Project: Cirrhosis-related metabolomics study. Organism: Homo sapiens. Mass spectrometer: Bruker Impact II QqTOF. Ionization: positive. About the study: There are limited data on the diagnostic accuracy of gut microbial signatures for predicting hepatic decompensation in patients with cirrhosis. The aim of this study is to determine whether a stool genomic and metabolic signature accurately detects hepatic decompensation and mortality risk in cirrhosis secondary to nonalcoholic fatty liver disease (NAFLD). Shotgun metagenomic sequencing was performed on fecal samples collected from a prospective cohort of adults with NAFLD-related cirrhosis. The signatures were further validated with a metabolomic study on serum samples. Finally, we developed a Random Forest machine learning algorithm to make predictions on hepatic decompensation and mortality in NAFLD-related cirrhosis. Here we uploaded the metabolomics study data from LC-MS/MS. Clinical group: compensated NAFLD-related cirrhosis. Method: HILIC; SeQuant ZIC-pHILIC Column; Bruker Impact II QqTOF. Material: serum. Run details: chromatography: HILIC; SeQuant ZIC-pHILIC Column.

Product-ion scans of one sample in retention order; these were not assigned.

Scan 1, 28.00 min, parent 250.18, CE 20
Peak m/z | abundance
250.18 | 1.000

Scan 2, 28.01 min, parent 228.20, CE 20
Peak m/z | abundance
67.06 | 0.336
69.07 | 0.238
81.07 | 0.385
83.09 | 0.339
95.09 | 1.000
97.11 | 0.202
107.09 | 0.090
109.11 | 0.417
123.12 | 0.097
133.11 | 0.141
175.16 | 0.208
193.16 | 0.107
211.17 | 0.120

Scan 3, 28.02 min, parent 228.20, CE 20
Peak m/z | abundance
67.06 | 0.286
69.07 | 0.138
81.07 | 0.346
83.09 | 0.273
85.07 | 0.095
95.09 | 1.000
97.07 | 0.086
97.11 | 0.258
109.11 | 0.453
123.12 | 0.089
133.11 | 0.089
137.10 | 0.085
175.15 | 0.207
193.16 | 0.152

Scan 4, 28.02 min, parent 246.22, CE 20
Peak m/z | abundance
246.21 | 1.000

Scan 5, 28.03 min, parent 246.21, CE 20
Peak m/z | abundance
246.21 | 1.000

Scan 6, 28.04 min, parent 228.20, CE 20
Peak m/z | abundance
67.06 | 0.347
69.07 | 0.228
81.07 | 0.544
83.09 | 0.406
95.09 | 1.000
97.10 | 0.272
109.11 | 0.519
123.12 | 0.153
175.15 | 0.256
193.17 | 0.150

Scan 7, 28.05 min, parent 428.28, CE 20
Peak m/z | abundance
155.02 | 0.317
313.28 | 1.000
314.28 | 0.212
393.25 | 0.845
394.25 | 0.287

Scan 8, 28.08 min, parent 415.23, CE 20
Peak m/z | abundance
119.09 | 1.000

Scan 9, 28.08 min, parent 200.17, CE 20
Peak m/z | abundance
81.07 | 1.000
95.09 | 0.915

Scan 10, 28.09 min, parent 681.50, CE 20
Peak m/z | abundance
607.40 | 0.244
663.46 | 1.000
664.46 | 0.461

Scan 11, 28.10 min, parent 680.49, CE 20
Peak m/z | abundance
663.46 | 1.000
664.47 | 0.499

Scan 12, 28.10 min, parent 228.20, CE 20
Peak m/z | abundance
67.06 | 0.377
69.07 | 0.166
81.07 | 0.389
83.09 | 0.317
93.07 | 0.152
95.09 | 1.000
97.11 | 0.275
109.11 | 0.656
119.09 | 0.121
151.15 | 0.124
175.15 | 0.283

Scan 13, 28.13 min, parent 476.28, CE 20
Peak m/z | abundance
250.18 | 1.000

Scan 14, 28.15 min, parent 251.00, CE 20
Peak m/z | abundance
223.98 | 1.000

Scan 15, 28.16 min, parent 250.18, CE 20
Peak m/z | abundance
250.18 | 1.000

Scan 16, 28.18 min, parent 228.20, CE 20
Peak m/z | abundance
67.06 | 0.323
69.07 | 0.113
81.07 | 0.323
83.09 | 0.393
93.08 | 0.094
95.09 | 1.000
96.09 | 0.087
97.11 | 0.221
109.11 | 0.504
111.09 | 0.108
175.15 | 0.170

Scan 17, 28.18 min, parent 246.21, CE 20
Peak m/z | abundance
246.21 | 1.000

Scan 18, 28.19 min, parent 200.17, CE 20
Peak m/z | abundance
95.09 | 1.000

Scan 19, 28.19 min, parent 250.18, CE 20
Peak m/z | abundance
250.18 | 1.000

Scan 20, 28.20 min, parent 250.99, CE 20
Peak m/z | abundance
241.99 | 1.000

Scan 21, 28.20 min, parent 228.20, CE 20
Peak m/z | abundance
67.06 | 0.395
69.07 | 0.207
81.07 | 0.428
83.09 | 0.261
95.09 | 1.000
97.11 | 0.202
109.11 | 0.472
137.10 | 0.117
175.15 | 0.214

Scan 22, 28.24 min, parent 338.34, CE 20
Peak m/z | abundance
338.35 | 1.000

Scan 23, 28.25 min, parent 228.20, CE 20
Peak m/z | abundance
67.06 | 0.306
69.07 | 0.266
81.07 | 0.379
83.09 | 0.369
93.07 | 0.101
95.09 | 1.000
97.11 | 0.251
109.11 | 0.597
133.11 | 0.097
175.15 | 0.196
193.16 | 0.116

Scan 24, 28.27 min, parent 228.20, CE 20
Peak m/z | abundance
67.06 | 0.377
69.07 | 0.205
81.07 | 0.473
83.09 | 0.295
95.09 | 1.000
97.11 | 0.211
109.11 | 0.591
175.15 | 0.234

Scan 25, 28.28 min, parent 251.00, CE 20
Peak m/z | abundance
223.98 | 1.000

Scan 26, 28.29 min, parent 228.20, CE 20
Peak m/z | abundance
67.06 | 0.355
69.07 | 0.233
81.07 | 0.521
83.09 | 0.347
95.09 | 1.000
97.11 | 0.234
109.11 | 0.676
175.15 | 0.176

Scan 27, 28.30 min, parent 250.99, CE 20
Peak m/z | abundance
241.99 | 1.000

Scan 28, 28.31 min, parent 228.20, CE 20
Peak m/z | abundance
67.06 | 0.432
69.07 | 0.210
81.07 | 0.416
83.09 | 0.316
93.07 | 0.103
95.09 | 1.000
97.11 | 0.201
109.11 | 0.578
175.15 | 0.169
228.20 | 0.099

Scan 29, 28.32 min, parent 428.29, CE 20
Peak m/z | abundance
119.09 | 0.178
155.02 | 0.397
313.28 | 1.000
393.25 | 0.803

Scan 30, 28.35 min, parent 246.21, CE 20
Peak m/z | abundance
246.21 | 1.000

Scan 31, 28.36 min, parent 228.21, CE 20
Peak m/z | abundance
67.06 | 0.326
69.07 | 0.242
81.07 | 0.402
83.09 | 0.255
93.07 | 0.134
95.09 | 1.000
97.11 | 0.162
109.11 | 0.598
175.15 | 0.183
193.16 | 0.134

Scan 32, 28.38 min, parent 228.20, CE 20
Peak m/z | abundance
67.06 | 0.482
69.07 | 0.153
81.07 | 0.292
83.09 | 0.272
95.09 | 1.000
97.11 | 0.192
109.11 | 0.517
175.15 | 0.220

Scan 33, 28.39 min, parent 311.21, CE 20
Peak m/z | abundance
91.06 | 1.000
311.21 | 0.772

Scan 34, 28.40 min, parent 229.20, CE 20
Peak m/z | abundance
67.06 | 0.377
69.07 | 0.220
81.07 | 0.242
83.09 | 0.294
95.09 | 1.000
109.11 | 0.528
175.16 | 0.155

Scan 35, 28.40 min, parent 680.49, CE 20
Peak m/z | abundance
663.47 | 1.000
664.47 | 0.558

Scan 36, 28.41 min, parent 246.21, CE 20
Peak m/z | abundance
246.21 | 1.000

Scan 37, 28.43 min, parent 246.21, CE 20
Peak m/z | abundance
88.08 | 0.315
228.20 | 0.302
246.21 | 1.000

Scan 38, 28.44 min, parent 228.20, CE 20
Peak m/z | abundance
67.06 | 0.407
81.07 | 0.626
83.09 | 0.325
95.09 | 1.000
97.10 | 0.157
109.11 | 0.521
175.15 | 0.235

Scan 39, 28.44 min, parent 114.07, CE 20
Peak m/z | abundance
70.07 | 1.000

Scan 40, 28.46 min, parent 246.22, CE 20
Peak m/z | abundance
88.08 | 0.309
246.21 | 1.000

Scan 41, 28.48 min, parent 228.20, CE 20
Peak m/z | abundance
67.06 | 0.391
81.07 | 0.452
83.09 | 0.361
93.07 | 0.154
95.09 | 1.000
97.11 | 0.262
109.11 | 0.449
193.16 | 0.146

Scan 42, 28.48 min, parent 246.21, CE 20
Peak m/z | abundance
246.21 | 1.000

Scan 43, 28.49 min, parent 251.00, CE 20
Peak m/z | abundance
223.98 | 1.000
241.99 | 0.912

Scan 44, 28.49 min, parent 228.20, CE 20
Peak m/z | abundance
67.06 | 0.704
69.07 | 0.219
81.07 | 0.531
83.09 | 0.498
95.09 | 1.000
109.11 | 0.504
175.15 | 0.341

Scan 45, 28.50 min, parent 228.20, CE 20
Peak m/z | abundance
67.06 | 0.382
69.07 | 0.226
81.07 | 0.442
83.09 | 0.423
95.09 | 1.000
97.11 | 0.246
109.11 | 0.403
175.15 | 0.224

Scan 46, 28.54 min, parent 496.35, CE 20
Peak m/z | abundance
104.11 | 0.480
184.08 | 0.745
496.35 | 1.000

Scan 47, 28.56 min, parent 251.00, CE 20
Peak m/z | abundance
196.97 | 0.596
223.98 | 1.000
241.99 | 0.896

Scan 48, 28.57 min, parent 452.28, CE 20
Peak m/z | abundance
155.02 | 0.598
263.25 | 0.425
337.28 | 1.000
339.30 | 0.607
417.25 | 0.473
419.26 | 0.461

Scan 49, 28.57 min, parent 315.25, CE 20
Peak m/z | abundance
91.06 | 0.592
315.24 | 1.000

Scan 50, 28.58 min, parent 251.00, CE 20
Peak m/z | abundance
196.97 | 0.819
223.98 | 1.000
241.99 | 0.904
251.00 | 0.461

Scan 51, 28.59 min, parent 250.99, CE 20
Peak m/z | abundance
196.97 | 0.746
223.98 | 0.972
241.99 | 1.000
250.99 | 0.682
